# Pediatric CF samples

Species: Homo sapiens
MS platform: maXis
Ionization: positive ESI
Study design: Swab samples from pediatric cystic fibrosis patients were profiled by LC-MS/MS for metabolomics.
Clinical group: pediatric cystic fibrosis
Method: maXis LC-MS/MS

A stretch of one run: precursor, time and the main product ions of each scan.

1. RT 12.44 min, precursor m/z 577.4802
233.0201=4
235.1276=5
241.1938=3
261.1058=10
319.1632=3
322.2506=4
337.1051=26
338.1038=6
359.2011=3
362.3765=4
365.1396=25
369.3158=4
384.0236=7
389.2585=4
454.9988=3
505.3687=4
513.4206=3
517.4661=4
557.4959=3
575.3767=4
575.4431=8
575.5118=8
577.4788=100

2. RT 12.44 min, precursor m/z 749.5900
147.1264=9
161.1138=7
184.0683=6
203.1793=7
225.1490=13
233.1737=7
244.1318=7
251.1806=8
262.2451=7
291.2069=8
303.2383=7
307.2660=10
308.2590=15
326.0273=6
354.2496=6
361.2796=7
365.1323=9
392.2910=7
407.0140=7
417.2755=7
419.2276=6
442.3740=6
447.3012=8
467.2870=6
745.5485=7
746.5622=12
747.5856=20
749.5895=100

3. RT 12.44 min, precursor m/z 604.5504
111.0757=6
111.1103=8
123.0716=7
131.0804=7
143.0798=5
157.0949=6
166.0901=5
177.1308=6
185.1388=7
255.2290=100
256.2372=11
257.2428=6
261.1063=16
263.0881=6
283.2606=11
283.3188=6
291.2683=6
297.2588=8
309.2743=8
311.2716=5
315.2901=6
319.2310=7
323.1894=11
333.2696=5
338.1082=5
365.1371=51
366.1403=21
445.3372=6

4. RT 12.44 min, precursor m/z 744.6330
115.0737=6
117.0892=10
161.0187=7
163.0949=7
177.1597=7
178.0996=6
184.0699=13
226.9458=14
277.1738=7
283.1720=8
283.2613=8
307.2605=100
308.2658=34
327.2210=6
338.1136=6
339.1479=7
351.2678=7
351.2996=15
395.3265=6
409.7725=10
591.4892=7
603.5261=9
605.4424=9
609.4753=6
677.3301=7
741.5820=95
742.5909=67
744.6367=13

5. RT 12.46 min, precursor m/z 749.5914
133.0797=10
159.1063=7
173.1307=11
176.1397=7
183.0954=8
183.2208=9
184.0695=11
195.0952=7
209.1378=7
254.1444=8
259.1600=7
269.2485=20
307.2603=21
308.2660=11
351.2103=9
361.2722=24
366.1628=8
419.2537=7
445.2231=7
469.2964=12
604.5340=8
705.5754=7
738.5073=7
745.5864=7
747.5390=14
747.5916=13
747.6320=14
749.5950=100

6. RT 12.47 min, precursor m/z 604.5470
105.0608=4
137.1265=3
170.0113=5
173.0512=4
197.0809=4
226.9424=4
233.0200=5
235.1298=7
255.2281=100
256.2339=22
261.1067=6
262.1235=5
263.1466=6
265.2366=4
288.1898=4
304.1934=4
304.9956=4
319.2163=11
321.2473=7
323.1913=4
325.2023=3
327.2251=5
337.1021=7
365.1332=38
366.1378=14
601.4569=4
601.5425=5
602.2623=4

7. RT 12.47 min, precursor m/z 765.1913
117.0877=76
157.1190=74
175.1298=89
186.1211=100
233.1706=69
244.1608=59
273.1832=57
380.2558=35
389.2460=42
409.2629=35
438.2853=57
447.2838=83
448.3088=39
467.3040=79
467.8142=40
496.3241=46
505.3359=89
525.3470=44
563.3718=64
621.4141=54
679.4630=96
680.4596=66
737.5013=87
738.5034=56
762.5928=42
762.8754=50
763.5879=38
765.1862=55

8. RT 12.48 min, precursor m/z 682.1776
115.0709=5
117.0857=11
157.1184=8
175.1295=18
186.1210=7
215.1399=4
233.1727=18
273.1814=5
291.2140=4
309.2312=4
331.2057=4
337.1011=47
338.1033=11
351.2238=4
365.1331=100
366.1387=36
367.1410=6
389.2506=7
409.2660=5
438.2852=5
447.2896=10
496.3270=4
505.3329=7
563.3785=7
621.4186=12
663.4498=9
664.4521=4
679.4612=11

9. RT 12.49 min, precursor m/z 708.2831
157.1205=3
183.1076=3
184.0738=5
207.0961=4
207.1265=4
209.1245=2
227.9547=2
233.1704=3
279.1702=3
365.1328=100
366.1384=22
366.3641=3
367.1398=2
379.2441=4
462.2809=4
495.2638=6
551.3304=5
551.4417=3
552.3371=3
639.4237=4
639.4934=17
640.4903=8
641.4514=2
663.4539=4
686.7942=8
687.1393=7
705.5692=17
706.5795=6

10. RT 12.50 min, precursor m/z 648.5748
255.2291=48
256.2336=11
264.2688=1
283.2656=1
284.2606=2
309.2844=1
337.1025=100
338.1035=14

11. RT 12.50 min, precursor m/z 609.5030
91.0472=4
133.0985=2
193.1174=2
204.1872=2
213.9784=2
217.2055=2
226.9454=7
255.2298=4
261.1810=3
265.1342=3
283.2635=4
300.0593=2
305.2512=5
311.1947=4
327.2480=3
335.3056=2
337.0985=4
353.2696=2
365.1133=2
398.2642=2
405.1631=2
463.3536=3
572.5190=2
606.4901=4
606.5507=4
607.4673=11
607.5253=4
609.5060=100

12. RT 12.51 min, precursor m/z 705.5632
97.0949=2
153.0852=2
175.1064=2
177.0818=2
184.0709=7
207.1346=4
226.9490=4
266.1429=2
267.1543=5
267.2050=2
267.2621=2
279.1703=3
304.1472=4
307.2560=3
365.1340=100
366.1384=17
495.2740=2
505.3261=2
551.3203=3
607.3895=8
608.4042=4
639.4985=11
640.5048=4
663.4634=4
686.8149=2
702.5321=2
703.4998=8
705.5625=30

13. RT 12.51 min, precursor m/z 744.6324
117.0890=6
137.0627=6
151.1104=6
159.1343=6
175.1276=11
184.0683=15
307.2206=7
307.2614=100
308.2627=28
321.2361=7
335.2925=9
403.2476=12
427.3082=6
431.2703=7
433.3189=6
460.3207=6
463.3219=6
474.7789=6
484.4217=6
604.5427=6
606.5356=12
607.5336=11
685.4567=6
699.5286=6
708.5873=6
741.5817=53
742.5833=31
744.6237=11

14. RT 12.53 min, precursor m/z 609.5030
90.9710=3
127.0712=3
133.0929=3
155.1128=2
177.1251=2
182.8914=2
226.9502=2
242.1180=2
255.0674=2
256.2360=4
257.2357=3
283.2567=2
284.2585=3
296.3296=2
300.2882=2
309.2915=3
311.1896=2
325.1997=2
327.2277=3
337.1013=3
409.3955=2
588.5499=2
606.5060=2
607.4313=2
607.4813=6
607.5073=5
607.9283=3
609.5067=100

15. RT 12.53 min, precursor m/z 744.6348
89.0564=4
95.0805=5
133.0948=6
135.1143=9
158.9681=7
176.0484=5
177.1101=6
179.1407=5
184.0693=13
226.9518=12
289.1010=7
307.2607=100
308.2656=17
327.1922=5
353.3097=5
363.2844=4
365.1358=4
395.2600=5
429.2610=5
429.3081=4
447.2733=6
603.5392=5
606.5460=12
613.3406=4
625.4786=4
741.5844=21
742.5809=15
744.6413=14

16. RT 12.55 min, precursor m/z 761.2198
97.0712=25
115.0742=34
117.0868=49
157.1186=50
159.1353=46
175.1307=100
176.1346=27
186.1204=50
233.1723=79
244.1662=30
255.1527=28
273.1805=38
291.2111=39
380.2416=26
389.2527=31
447.2950=60
467.3054=47
496.3298=35
505.3313=56
525.3471=34
563.3699=46
621.4159=47
622.4173=28
679.4618=42
680.4692=27
737.5046=39
738.5109=32
759.5699=25

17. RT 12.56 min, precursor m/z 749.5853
87.0853=4
89.0576=4
109.0982=4
117.0876=4
137.1046=4
139.1431=5
143.1003=4
151.1393=4
164.0070=4
184.0704=7
202.1563=4
254.2958=4
255.2301=9
269.2428=14
283.2619=12
307.2598=7
307.3270=5
308.2776=5
315.2890=6
327.2847=4
361.2662=7
392.2910=4
401.2176=4
421.2703=4
429.3115=4
497.3693=5
685.4282=8
749.5864=100

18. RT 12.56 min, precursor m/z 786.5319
124.0833=100
125.0852=8
133.0847=7
184.0704=27
262.2494=9
263.1805=4
305.2391=5
307.2610=46
308.2657=14
324.2888=4
445.2347=15
446.2155=4
446.2498=4
465.3665=4
505.3417=5
574.5950=4
604.5671=4
737.5112=5
764.5341=8
765.5165=4
782.6606=5
783.5325=13
783.6309=8
783.8685=33
784.2166=7
784.5288=9
784.5762=14
784.8832=8

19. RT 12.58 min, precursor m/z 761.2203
97.0720=29
100.1064=26
108.0803=29
115.0725=30
117.0874=84
157.1186=87
175.1296=100
184.0699=30
186.1203=31
197.1127=34
215.1477=26
233.1739=87
234.1763=28
244.1592=30
273.1852=31
291.2165=53
302.2035=26
389.2528=29
445.2303=49
447.2911=51
505.3359=79
554.8794=24
563.3727=43
621.4153=39
622.4208=29
663.4485=28
679.4581=38
737.5051=36

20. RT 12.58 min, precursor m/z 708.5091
184.0695=9
255.2224=4
269.2472=6
297.1660=5
337.1099=3
365.1324=100
366.1366=23
439.2065=7
495.2644=50
496.2635=6
551.3268=56
552.3324=24
553.3427=4
607.3912=63
608.3918=26
609.3979=7
621.4144=3
639.4887=4
663.4526=48
664.4598=27
665.4725=6
686.8008=6
687.1252=7
687.4714=9
705.4958=5
705.5639=40
706.1458=5
706.5686=21

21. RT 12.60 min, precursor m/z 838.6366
117.0958=5
126.0618=4
162.9965=4
173.1516=4
175.1221=4
176.1264=7
177.1041=4
178.1171=6
201.1271=3
217.1906=4
233.1749=8
269.2518=9
291.2169=8
311.2950=9
376.9663=4
380.7530=4
389.2483=4
389.7755=3
409.2638=3
438.2846=3
447.2883=5
448.3079=3
455.3397=4
467.3153=5
621.4095=5
680.6237=4
836.6743=5
838.6422=100

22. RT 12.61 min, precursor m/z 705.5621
167.1206=3
184.0738=9
209.1579=3
217.1518=3
226.9509=3
285.1770=3
311.2849=5
337.1014=6
365.1337=100
366.1393=17
389.2447=6
495.2692=16
551.3311=33
552.3323=9
591.3857=4
607.3905=43
608.3942=20
663.4532=35
664.4622=8
679.4562=3
685.4399=14
686.4385=7
687.4521=5
687.8083=4
702.4663=3
702.5294=5
703.5302=4
705.5702=47

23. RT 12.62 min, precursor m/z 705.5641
184.0681=7
226.9515=4
269.2421=5
307.2612=4
329.2917=3
365.1331=100
366.1378=19
409.2696=3
439.1985=8
443.2581=3
495.2675=20
504.3332=3
551.3280=44
552.3378=5
607.3904=29
608.3922=5
640.4935=4
663.4464=24
664.4566=8
685.4380=12
686.4438=6
686.8049=6
687.1555=4
687.4255=3
687.4677=8
702.5477=4
703.4999=4
705.5618=69

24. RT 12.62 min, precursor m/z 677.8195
115.0707=1
117.0874=2
175.1295=2
226.9532=1
233.1701=2
281.2526=1
309.2790=2
310.2769=1
337.1016=19
338.1045=4
365.1346=48
365.1871=1
366.1385=10
367.1401=1
438.2860=1
447.2955=1
495.2604=2
505.3354=1
551.3270=12
552.3298=4
607.3896=41
608.3914=15
609.3928=1
663.4528=100
664.4553=29
664.5349=1
665.4606=1

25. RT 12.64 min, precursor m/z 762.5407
115.0709=45
117.0870=100
157.1196=62
175.1296=96
186.1189=38
215.1564=22
233.1721=75
234.1773=25
273.1862=32
291.2196=20
313.1951=24
389.2498=30
409.2657=37
409.7631=22
427.2893=23
438.2900=34
447.2911=74
448.2985=26
496.3192=25
496.8316=24
505.3322=50
525.3466=23
563.3777=25
621.4150=30
679.4584=56
737.5013=57
760.5760=23
762.5390=27

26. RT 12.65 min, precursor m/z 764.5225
100.1061=31
117.0847=25
157.1188=15
175.1306=28
233.1732=28
244.1646=19
313.1931=14
389.2474=23
409.2652=14
438.2876=16
438.7860=24
447.2849=18
467.3094=21
487.3220=14
505.3299=23
506.3336=13
525.3469=23
554.3751=17
554.8660=22
563.3745=21
612.9191=14
621.4203=28
679.4529=25
737.5010=24
738.4994=16
761.5587=15
762.5652=18
764.5207=100

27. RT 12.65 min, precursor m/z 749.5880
79.0414=5
113.0927=6
137.1291=7
164.0023=5
173.1305=6
180.0930=7
184.0789=7
185.0704=6
191.0214=6
203.1751=8
243.9435=6
244.1591=7
255.2256=10
270.2487=6
283.2698=12
284.2583=11
307.2584=13
361.2709=14
445.2246=6
520.9053=7
630.4279=6
679.4820=7
680.4775=6
685.4377=7
746.6036=11
747.4790=6
747.5898=8
749.5933=100

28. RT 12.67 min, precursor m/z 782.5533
99.0765=29
115.0715=73
117.0869=84
124.0829=54
157.1214=34
175.1286=100
176.1325=30
184.0729=48
215.1618=27
233.1721=78
244.1631=27
302.2074=45
389.2480=27
409.2652=30
438.2815=32
439.2834=35
445.2791=31
447.2830=36
495.3222=26
505.3294=68
554.3740=28
563.3785=44
621.4199=41
737.4861=38
779.5737=42
779.6467=45
780.5877=44
780.6724=27

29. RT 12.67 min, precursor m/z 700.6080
97.0588=4
164.0742=5
226.9566=4
239.1471=7
251.1937=4
261.2198=4
282.2818=4
307.2608=100
308.2600=8
352.3074=5
379.7428=4
385.2362=14
386.2329=4
387.2393=5
389.2276=4
390.2302=8
447.3008=5
448.2975=4
452.2480=4
467.3064=4
503.3113=8
561.3563=5
619.3984=5
631.5155=4
664.6091=4
685.4291=5
697.5510=49
698.5587=33

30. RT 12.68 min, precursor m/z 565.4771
133.0952=10
158.9622=12
168.0582=10
197.0723=7
216.9164=6
226.9521=13
252.2676=18
257.2195=5
261.1137=9
264.2695=24
281.2911=5
282.2806=11
283.2759=8
295.2018=6
308.2253=6
310.3017=8
325.1969=10
327.2386=8
337.1054=14
362.1335=7
465.3125=5
563.3810=17
563.4388=7
563.4797=10
565.4823=100

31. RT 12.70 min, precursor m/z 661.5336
151.1026=7
255.2260=15
277.1028=8
307.1110=8
307.2581=10
309.2763=27
311.2901=7
312.2937=14
317.1695=20
325.2413=7
337.0972=12
347.2185=9
361.2386=11
379.2676=12
381.3412=7
439.2094=10
483.2900=9
495.2657=45
496.2658=25
551.3272=39
552.3278=8
607.3899=27
608.3935=9
654.5306=7
658.5084=12
659.5127=28
659.9687=8
661.5356=100

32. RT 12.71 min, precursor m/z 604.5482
85.0976=1
133.0994=1
147.1180=1
179.1774=1
195.1197=2
205.0446=3
215.1805=2
219.0452=1
220.0621=1
233.0801=2
255.2286=100
256.1940=1
256.2324=14
261.1034=2
270.2249=1
283.2570=6
284.2686=1
291.1878=3
297.2751=1
309.2805=2
317.1663=1
317.1985=1
319.2282=1
337.1127=1
365.1306=16
366.1370=3
457.1372=1
602.4246=1

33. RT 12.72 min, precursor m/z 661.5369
117.0877=5
143.0627=5
147.0771=5
164.1461=6
205.1050=5
255.2181=5
269.2493=11
309.2715=5
311.2907=6
341.1960=4
375.2579=5
379.2539=6
423.3598=6
439.1950=6
440.1988=5
446.2401=5
491.2584=5
495.2631=22
496.2678=9
497.2655=5
510.5529=6
551.3278=27
552.3231=7
607.3874=18
658.4807=5
658.5524=8
659.5338=7
661.5334=100

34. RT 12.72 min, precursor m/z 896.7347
87.9706=10
112.0858=11
123.1149=9
138.1306=9
139.1091=11
147.1647=10
177.1075=13
187.1242=9
221.1333=10
226.9460=15
233.0726=22
233.1673=9
283.2592=100
284.2664=32
309.2805=11
335.2332=8
337.1115=13
343.2256=9
395.3552=9
457.9086=9
459.2797=10
541.3547=9
573.8184=10
612.3830=8
838.6445=9
893.6920=10
894.6924=16
896.7354=64

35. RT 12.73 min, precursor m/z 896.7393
89.0556=8
111.1129=11
113.1285=5
135.1135=9
163.1470=5
190.9777=5
232.1989=5
233.0727=7
243.9400=5
283.2188=7
283.2585=100
284.2615=25
285.2635=7
315.2875=7
333.2166=5
377.3254=5
405.9878=5
415.3534=5
512.3574=5
536.4296=5
582.3961=5
685.4210=5
685.4871=5
892.7069=6
893.6895=6
894.6578=6
894.7246=7
896.7299=29

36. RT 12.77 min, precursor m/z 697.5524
115.0818=6
133.0917=6
161.1308=12
175.1117=6
177.1618=6
219.1840=6
231.2112=6
233.0202=6
256.2405=6
264.2672=9
301.1597=6
307.2613=100
308.2661=16
339.2275=8
385.2180=8
411.2514=8
412.2545=6
413.2818=7
441.3056=6
452.2818=6
496.3243=6
504.3289=6
583.4026=11
627.4594=8
629.4528=11
680.6683=7
695.5527=26
697.5612=57

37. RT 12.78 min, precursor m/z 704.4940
117.0863=13
175.1291=23
215.1583=9
233.1659=8
234.1825=6
267.1613=6
269.2451=7
283.2586=10
307.2601=32
308.2607=20
309.2747=12
329.1966=5
365.1321=100
366.1355=22
387.2360=5
389.2622=6
409.2603=7
447.2858=5
495.3253=6
505.3348=9
583.3956=8
619.3971=7
639.5016=5
677.4489=6
679.4575=11
700.5994=7
701.5303=12
702.6248=8

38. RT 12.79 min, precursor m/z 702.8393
117.0855=6
133.0794=7
157.1174=8
175.1290=7
215.1387=6
226.9483=7
233.1710=6
239.1513=6
272.1706=8
283.2595=6
307.2602=100
308.2623=39
313.1887=6
315.2869=5
365.1322=40
437.2838=6
445.2767=5
446.2830=6
447.2924=8
467.3060=6
497.3476=5
562.3599=5
563.3688=9
621.4175=8
632.9482=6
679.4567=6
700.5310=5
700.6047=18

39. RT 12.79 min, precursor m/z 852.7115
226.9523=6
233.1750=6
239.1414=9
283.2630=100
284.2666=12
285.1819=7
301.2165=9
337.1006=9
338.1202=7
358.9736=6
365.1307=6
389.2567=5
390.0176=6
413.2628=6
452.9924=6
505.3205=6
537.4243=7
567.4285=7
582.4466=12
599.4082=6
720.6533=10
781.5533=7
788.5789=6
849.6445=9
850.6270=6
850.6848=15
850.7192=15
852.7133=28

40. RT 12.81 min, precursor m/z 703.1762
117.0852=22
157.1171=11
175.1292=33
184.0764=7
214.1347=9
233.1682=8
267.1556=9
269.2455=11
273.2142=7
291.2102=8
307.2601=100
308.2638=24
309.2718=14
313.1952=7
365.1336=74
389.2500=12
438.2773=8
448.2997=10
465.3308=7
487.3183=7
505.3304=24
543.3949=8
621.4136=14
679.4502=7
700.5449=9
700.6045=14
701.5336=10
701.6044=17

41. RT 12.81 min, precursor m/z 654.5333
133.0977=1
135.1118=2
283.2611=2
307.2612=12
308.2699=2
309.2732=2
317.1703=2
337.1016=100
338.1048=29
339.1065=5
340.1046=2
352.9518=1
371.2590=1
380.3945=1
651.5079=2
651.5449=4
652.5342=2
654.5328=15

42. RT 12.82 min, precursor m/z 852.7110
149.0502=9
177.1033=10
204.1764=8
226.9556=10
231.1376=8
252.2024=8
267.1763=7
283.2594=100
284.2612=13
304.1254=7
313.2902=9
315.2667=7
332.2044=7
338.1340=7
396.2552=8
470.3186=7
485.3436=7
495.3464=7
539.4412=10
563.4485=7
581.4545=17
737.5740=8
783.5618=7
792.6096=7
849.6172=7
849.6739=13
849.7244=7
850.6984=7

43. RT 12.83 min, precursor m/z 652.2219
255.2318=3
256.2293=3
257.2325=1
299.1886=2
307.2587=1
337.1025=100
338.1055=24
339.1081=4
581.4433=2
649.4904=1

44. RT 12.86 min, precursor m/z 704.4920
101.0923=5
115.0731=5
117.0860=18
157.1189=7
175.1290=20
215.1509=5
221.1419=5
226.9460=5
233.1710=10
244.1588=5
267.1632=5
283.2616=6
291.2148=11
302.2022=6
307.2611=18
308.2654=15
331.2065=5
361.2358=6
365.1353=100
366.1369=19
389.2455=6
447.2917=11
467.8153=5
487.3290=5
505.3249=5
563.3786=7
621.4172=8
702.6243=7

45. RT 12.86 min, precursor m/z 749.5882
97.0609=9
182.0845=8
184.0699=16
199.1145=10
213.1567=9
231.2105=8
260.1621=8
269.2434=20
283.2589=13
305.2144=9
307.2592=15
308.2640=9
324.8918=8
327.2331=14
361.2717=8
362.2833=12
367.2634=10
393.2884=8
443.3587=9
463.3159=9
497.3404=9
604.5497=11
605.5531=8
621.0276=8
694.1395=10
731.5889=10
747.5523=14
749.5928=100

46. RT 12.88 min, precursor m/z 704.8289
115.0718=9
117.0874=11
175.1285=12
215.1440=4
233.1730=15
244.1666=4
271.1878=4
273.1856=4
283.2617=9
291.2169=4
307.2604=17
308.2643=8
331.2045=6
365.1344=100
366.1380=15
379.2422=5
389.2521=8
409.2648=6
409.7702=7
447.2965=12
467.3099=5
505.3346=19
563.3950=4
564.3758=4
621.4152=13
622.4166=4
679.4681=7
701.5829=4

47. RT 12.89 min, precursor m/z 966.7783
113.1278=9
143.1042=15
179.1264=10
183.2058=15
194.1985=8
207.1316=11
232.2185=8
237.1534=8
265.1651=8
284.9549=11
309.2808=100
310.2774=28
311.2814=8
320.2249=9
337.0980=10
349.2657=9
349.2935=8
351.2119=8
363.2410=10
365.1339=10
509.3994=9
523.2849=8
541.4197=9
745.5809=9
827.3477=8
896.6711=10
933.7079=8
966.7772=78

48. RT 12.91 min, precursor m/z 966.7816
97.0739=7
107.0817=9
117.0856=7
133.0960=10
177.1154=9
216.9188=8
226.9609=8
309.2779=100
310.2831=21
335.2853=7
338.3130=7
353.2996=9
416.3566=6
418.8619=6
505.3841=7
506.3399=6
607.4785=13
624.5214=7
626.4675=7
659.3868=7
751.4854=7
836.6031=7
838.7112=8
849.6778=6
856.5386=7
889.6004=6
964.7430=9
966.7791=84

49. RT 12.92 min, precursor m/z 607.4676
109.0947=2
158.9641=3
179.0679=2
189.1607=2
195.0576=4
203.1381=3
203.1749=2
207.1317=3
212.2096=3
255.2295=85
256.2336=18
257.2351=5
261.1021=2
263.1603=2
267.1533=4
283.2612=3
295.2003=2
325.2094=98
325.2902=3
326.2135=29
327.2244=100
328.2304=11
337.1045=3
365.1325=2
366.1345=5
605.3856=5
605.4615=6
607.4674=56

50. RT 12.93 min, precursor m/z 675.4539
95.0830=2
111.0894=2
135.1157=2
158.9612=3
187.1481=3
197.1473=2
209.0667=2
227.1727=3
246.2376=2
281.2462=3
309.2730=2
325.2066=14
326.2104=4
327.2240=13
327.3075=3
328.2252=3
337.1025=33
361.2357=7
362.2372=2
365.0813=3
365.1344=100
366.1329=3
607.4675=43
608.4657=18
609.4653=5
671.5396=2
672.5489=3
673.5493=6

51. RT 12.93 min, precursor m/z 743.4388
95.0740=8
124.0881=8
133.0824=9
225.1639=7
282.1891=6
283.1970=6
305.1728=7
307.2631=17
308.2756=6
325.2109=36
326.2135=10
327.2245=20
328.2260=7
365.1192=7
397.3767=8
448.3368=6
587.4585=6
597.4732=7
603.5320=11
607.4708=100
608.4733=54
609.4764=14
672.5409=7
727.6464=6
739.5760=6
740.5788=14
741.5283=9
741.5851=8
